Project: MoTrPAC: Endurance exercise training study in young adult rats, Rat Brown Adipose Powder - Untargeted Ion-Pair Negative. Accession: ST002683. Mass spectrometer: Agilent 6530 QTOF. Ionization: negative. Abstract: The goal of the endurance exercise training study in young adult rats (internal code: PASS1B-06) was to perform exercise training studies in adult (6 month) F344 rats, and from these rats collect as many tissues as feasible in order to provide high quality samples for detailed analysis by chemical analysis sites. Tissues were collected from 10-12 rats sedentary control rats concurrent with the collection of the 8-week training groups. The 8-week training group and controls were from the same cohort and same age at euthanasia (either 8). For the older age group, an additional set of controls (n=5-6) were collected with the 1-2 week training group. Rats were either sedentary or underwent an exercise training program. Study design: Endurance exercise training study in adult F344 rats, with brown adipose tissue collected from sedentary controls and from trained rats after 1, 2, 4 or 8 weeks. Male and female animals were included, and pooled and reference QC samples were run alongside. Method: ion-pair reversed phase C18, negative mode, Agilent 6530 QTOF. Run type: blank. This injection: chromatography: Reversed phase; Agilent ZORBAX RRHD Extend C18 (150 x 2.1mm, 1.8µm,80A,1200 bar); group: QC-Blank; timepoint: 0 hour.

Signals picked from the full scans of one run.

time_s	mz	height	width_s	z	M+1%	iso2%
174	694.898	1.7e3	17	-	-	-
174	762.960	1.6e3	9	-	-	-
174	710.883	1.5e3	5	-	-	-
176	716.920	1.6e3	10	-	-	-
176	566.986	1.6e3	7	-	-	-
177	491.010	2.9e3	9	-	-	-
178	307.018	3.2e3	12	-	-	-
178	469.028	3.0e3	13	-	-	-
178	493.042	2.3e3	9	-	-	-
178	245.002	1.9e3	10	-	-	-
178	604.973	1.8e3	63	-	-	-
178	466.922	1.6e3	12	-	-	-
179	119.037	2.6e3	3	-	-	-
179	411.002	2.4e3	10	-	-	-
179	391.034	1.8e3	11	-	-	-
179	473.037	1.5e3	8	-	-	-
180	211.064	4.2e3	11	-	-	-
180	329.001	2.7e3	10	-	-	-
180	652.927	2.3e3	6	-	-	-
180	584.968	1.9e3	12	-	-	-
180	573.012	1.6e3	7	-	-	-
181	409.007	3.5e3	13	-	-	-
181	502.967	2.7e3	10	-	-	-
181	451.056	2.7e3	11	-	-	-
181	397.052	1.8e3	7	-	-	-
181	384.920	1.6e3	35	-	-	-
181	487.024	1.5e3	10	-	-	-
181	302.917	1.5e3	15	-	-	-
181	608.980	1.5e3	9	-	-	-
182	484.986	1.8e3	18	-	-	-
182	281.111	1.8e3	5	-	-	-
183	540.925	2.0e3	44	-	-	-
183	465.006	1.9e3	9	-	-	-
183	682.952	1.5e3	9	-	-	-
184	344.965	1.5e3	9	-	-	-
185	650.919	2.1e3	8	-	-	-
185	358.964	2.1e3	37	-	-	-
185	360.976	1.5e3	30	-	-	-
186	528.905	2.1e3	9	-	-	-
186	408.833	1.7e3	60	-	-	-
186	740.936	1.7e3	7	-	-	-
186	660.937	1.7e3	11	-	-	-
187	720.974	2.1e3	29	-	-	-
187	374.892	2.0e3	53	-	-	-
187	712.879	1.7e3	32	-	-	-
187	654.909	1.5e3	11	-	-	-
188	450.923	3.2e3	46	-	-	-
188	611.923	2.6e3	11	-	-	-
188	574.836	2.2e3	8	-	-	-
188	538.917	1.9e3	6	-	-	-
189	296.096	3.2e3	10	-	-	-
189	572.841	2.8e3	49	-	-	-
189	531.922	2.1e3	15	-	-	-
189	716.916	2.0e3	9	-	-	-
189	442.972	1.9e3	34	-	-	-
189	676.940	1.9e3	5	-	-	-
189	769.914	1.6e3	21	-	-	-
189	750.914	1.5e3	34	-	-	-
189	669.940	1.5e3	6	-	-	-
190	234.866	4.2e3	55	-	-	-
190	650.927	2.9e3	24	-	-	-
190	652.916	2.8e3	11	-	-	-
190	452.921	2.5e3	29	-	-	-
190	734.917	2.2e3	41	-	-	-
190	698.936	2.2e3	36	-	-	-
190	708.883	1.8e3	34	-	-	-
190	505.869	1.7e3	21	-	-	-
190	816.923	1.7e3	23	-	-	-
190	730.846	1.6e3	11	-	-	-
190	237.974	1.5e3	15	-	-	-
191	689.906	1.8e3	20	-	-	-
191	626.877	1.8e3	31	-	-	-
191	432.946	1.8e3	15	-	-	-
191	505.864	1.7e3	8	-	-	-
191	448.914	1.6e3	7	-	-	-
191	696.907	1.5e3	17	-	-	-
191	472.057	1.5e3	10	-	-	-
192	632.878	2.0e3	32	-	-	-
192	454.892	1.7e3	13	-	-	-
192	707.875	1.6e3	36	-	-	-
192	214.860	1.6e3	18	-	-	-
193	534.920	3.6e3	14	-	-	-
193	658.939	3.2e3	48	-	-	-
193	550.886	2.7e3	38	-	-	-
193	530.918	2.3e3	17	-	-	-
193	636.885	2.3e3	11	-	-	-
193	316.869	1.9e3	56	-	-	-
193	625.875	1.7e3	14	-	-	-
193	776.911	1.5e3	12	-	-	-
193	331.981	1.5e3	13	-	-	-
193	672.855	1.5e3	11	-	-	-
194	440.969	3.8e3	63	-	-	-
194	176.988	3.0e3	45	-	-	-
194	618.924	2.5e3	49	-	-	-
194	640.954	2.5e3	33	-	-	-
194	622.974	2.1e3	42	-	-	-
194	608.908	1.9e3	32	-	-	-
194	580.930	1.8e3	5	-	-	-
194	628.879	1.7e3	21	-	-	-
194	492.837	1.7e3	16	-	-	-
